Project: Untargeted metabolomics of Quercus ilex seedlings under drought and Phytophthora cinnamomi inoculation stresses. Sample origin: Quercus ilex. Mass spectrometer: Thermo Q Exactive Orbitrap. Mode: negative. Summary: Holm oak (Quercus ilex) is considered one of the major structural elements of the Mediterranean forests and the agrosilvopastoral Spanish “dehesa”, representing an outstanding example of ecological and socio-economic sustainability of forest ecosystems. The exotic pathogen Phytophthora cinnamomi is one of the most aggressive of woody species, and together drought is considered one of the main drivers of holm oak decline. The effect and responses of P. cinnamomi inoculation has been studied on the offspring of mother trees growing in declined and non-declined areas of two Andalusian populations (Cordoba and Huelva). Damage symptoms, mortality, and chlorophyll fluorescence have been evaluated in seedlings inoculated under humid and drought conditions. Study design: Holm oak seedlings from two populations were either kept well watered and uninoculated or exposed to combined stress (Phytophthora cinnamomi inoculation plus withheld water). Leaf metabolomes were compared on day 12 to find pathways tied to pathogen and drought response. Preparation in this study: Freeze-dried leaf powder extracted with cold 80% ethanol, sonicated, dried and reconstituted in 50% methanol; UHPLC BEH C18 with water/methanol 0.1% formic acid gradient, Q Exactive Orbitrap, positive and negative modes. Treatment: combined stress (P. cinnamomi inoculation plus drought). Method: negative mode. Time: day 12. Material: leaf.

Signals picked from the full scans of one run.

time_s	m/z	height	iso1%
281	463.182	1.0e6	25
281	441.082	1.2e6	25
281	709.079	1.1e6	75
281	475.146	7.9e5	23
281	112.982	2.0e6	-
281	451.219	1.5e6	23
282	337.093	5.3e6	20
282	591.187	1.4e6	39
282	349.150	1.3e6	16
282	323.135	7.3e6	14
282	113.989	6.1e6	-
282	527.065	1.9e6	56
282	431.119	1.0e6	20
282	337.105	1.0e6	19
282	407.098	1.0e6	25
282	796.075	2.6e6	83
282	834.073	2.5e6	71
282	239.129	2.1e6	14
282	784.076	9.4e5	112
282	449.203	9.1e5	24
282	845.064	8.6e5	60
283	199.098	2.2e6	13
283	393.177	1.6e6	20
283	515.234	1.6e6	23
283	543.193	2.4e6	23
283	225.077	1.4e6	16
283	938.097	1.1e6	16
283	121.029	9.0e5	-
283	515.193	8.2e5	30
284	359.077	7.9e5	19
284	311.077	7.9e5	-
284	157.051	3.4e6	9
284	627.229	2.1e6	33
284	219.124	1.0e6	-
284	453.177	1.3e6	23
284	305.124	1.2e6	15
285	523.145	3.4e6	25
285	112.982	2.0e6	-
285	409.060	2.2e6	20
286	377.088	1.2e6	19
286	936.088	7.8e6	97
286	398.088	1.0e6	32
286	947.079	1.0e6	116
286	401.145	9.2e5	19
286	173.045	8.3e5	-
286	517.192	1.4e6	26
286	221.082	1.3e6	13
286	277.069	1.1e6	19
286	239.092	1.1e6	-
286	552.047	1.0e6	48
286	443.156	1.9e6	21
286	609.146	1.1e6	30
287	407.098	4.4e6	21
287	447.151	3.6e6	21
287	521.203	9.1e5	30
287	307.086	3.9e6	15
287	271.082	9.7e5	11
287	601.214	7.6e5	35
287	627.229	5.8e6	29
287	541.192	1.9e6	26
287	333.061	1.0e6	18
287	587.198	8.7e5	26
288	113.989	6.4e6	-
288	248.960	1.3e6	-
288	433.135	1.1e6	19
288	135.045	2.9e6	8
288	393.177	1.5e6	19
288	465.104	9.9e5	28
288	363.166	9.1e5	17
288	299.077	8.9e5	17
289	395.096	2.6e6	17
289	561.140	2.4e6	37
289	431.119	1.4e6	21
289	425.086	2.7e6	16
289	385.114	2.0e6	19
290	327.072	6.7e6	16
290	131.071	1.1e6	-
290	307.009	7.7e5	-
290	986.084	2.8e6	90
290	263.059	2.1e6	10
290	104.181	9.3e5	-
290	104.179	9.2e5	-
290	407.109	2.9e6	21
290	729.146	1.9e6	38
290	431.192	1.2e6	24
291	948.086	3.8e6	94
291	515.198	3.7e6	23
291	543.041	1.6e6	61
291	104.123	9.7e5	-
291	113.989	5.5e6	-
291	397.135	5.0e6	17
291	351.129	1.3e6	11
291	189.077	1.0e6	-
291	543.193	1.4e6	26
292	521.203	2.4e6	32
292	567.208	8.8e5	33
292	571.203	2.2e6	35
292	406.165	1.3e6	24
292	321.109	1.1e6	18
292	447.151	1.0e6	-
